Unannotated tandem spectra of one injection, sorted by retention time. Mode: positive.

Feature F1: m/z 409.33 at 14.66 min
313.1421 [8] | 335.1653 [19] | 338.1065 [5] | 341.9155 [11] | 342.9023 [13] | 349.0501 [6] | 368.1924 [13] | 371.2957 [29] | 373.3026 [50] | 382.2677 [82] | 391.1776 [100] | 391.8799 [9] | 399.7371 [19] | 400.4335 [55].

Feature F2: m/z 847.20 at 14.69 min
434.7682 [51] | 438.7318 [66] | 439.4442 [52] | 451.3129 [23] | 469.5657 [28] | 497.6018 [34] | 498.3537 [29] | 698.5294 [27] | 748.3965 [33] | 755.2917 [23] | 802.5189 [100] | 809.4169 [53] | 826.9698 [25] | 829.3148 [86].

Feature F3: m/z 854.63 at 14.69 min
477.3328 [37] | 478.3797 [47] | 483.3416 [51] | 484.3503 [73] | 493.3180 [18] | 494.3829 [34] | 535.4054 [18] | 625.4247 [35] | 626.4716 [100] | 627.3988 [21] | 739.5544 [71] | 740.5067 [20] | 767.4845 [42] | 835.5896 [18].

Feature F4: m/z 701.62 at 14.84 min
313.1037 [11] | 370.1237 [24] | 418.2824 [34] | 443.2349 [15] | 457.2230 [26] | 474.2905 [36] | 492.2077 [46] | 540.0571 [29] | 571.0554 [15] | 588.2963 [9] | 656.1676 [100] | 673.4361 [18] | 683.3431 [65] | 684.2736 [28].

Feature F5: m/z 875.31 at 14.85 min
653.8885 [2] | 725.3282 [41] | 726.3976 [12] | 727.4785 [7] | 742.4276 [3] | 743.1215 [13] | 745.5293 [4] | 770.2866 [4] | 822.3346 [12] | 823.3658 [3] | 842.3579 [4] | 854.3069 [100] | 855.3167 [26].

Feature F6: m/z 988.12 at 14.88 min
575.4283 [14] | 578.0081 [23] | 607.2062 [14] | 632.2408 [49] | 689.6205 [16] | 841.3336 [66] | 871.5389 [34] | 872.6482 [29] | 873.4719 [100] | 877.5018 [31] | 951.3514 [22] | 956.4237 [39] | 969.5536 [15] | 970.6028 [48].

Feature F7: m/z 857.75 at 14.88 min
434.9640 [18] | 442.6771 [55] | 485.3581 [5] | 495.1235 [4] | 514.9824 [4] | 628.5812 [4] | 629.5001 [6] | 684.3933 [8] | 701.2106 [100] | 702.2709 [16] | 742.6166 [6] | 754.4308 [6] | 755.2615 [6] | 770.3286 [5].

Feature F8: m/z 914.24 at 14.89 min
434.9886 [8] | 437.4200 [14] | 625.4690 [14] | 761.5066 [13] | 764.7826 [19] | 800.6863 [8] | 853.7234 [100] | 855.3422 [10] | 868.3762 [29] | 875.0920 [11] | 877.6847 [29] | 878.4088 [62] | 882.2772 [15] | 896.0624 [36].

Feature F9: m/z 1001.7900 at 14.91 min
650.3668 [14] | 701.8823 [20] | 703.1638 [30] | 747.3058 [13] | 831.5504 [18] | 865.5363 [100] | 878.5441 [19] | 884.9972 [28] | 939.5168 [20] | 958.4430 [13] | 966.4708 [13] | 969.3130 [54] | 970.4514 [45] | 984.6499 [58].

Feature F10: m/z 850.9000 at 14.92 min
370.3300 [3] | 378.0007 [6] | 392.2879 [4] | 435.1794 [100] | 477.4992 [13] | 483.3159 [18] | 493.3109 [10] | 534.4017 [6] | 607.4557 [3] | 625.3687 [19] | 723.5645 [3] | 738.4105 [14] | 766.4706 [9] | 834.5026 [2].

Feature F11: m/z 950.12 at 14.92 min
625.3309 [21] | 632.3563 [10] | 674.4241 [12] | 750.6084 [17] | 815.2922 [11] | 832.0837 [12] | 833.0427 [10] | 836.3186 [22] | 852.6882 [16] | 864.6180 [100] | 865.6134 [56] | 914.2538 [18] | 918.8258 [11] | 931.2269 [20].

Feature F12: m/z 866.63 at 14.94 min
384.2770 [38] | 477.3896 [86] | 497.3068 [94] | 498.4821 [21] | 504.3996 [20] | 507.3452 [48] | 548.3777 [64] | 549.4789 [20] | 639.4137 [100] | 640.4612 [29] | 748.3779 [25] | 752.4523 [63] | 753.6097 [27] | 780.4696 [44].

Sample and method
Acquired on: LTQ Advantage Max spectrometer
Run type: standard
Method: LTQ Advantage Max
Title: Cyanobacteria, secondary metabolites
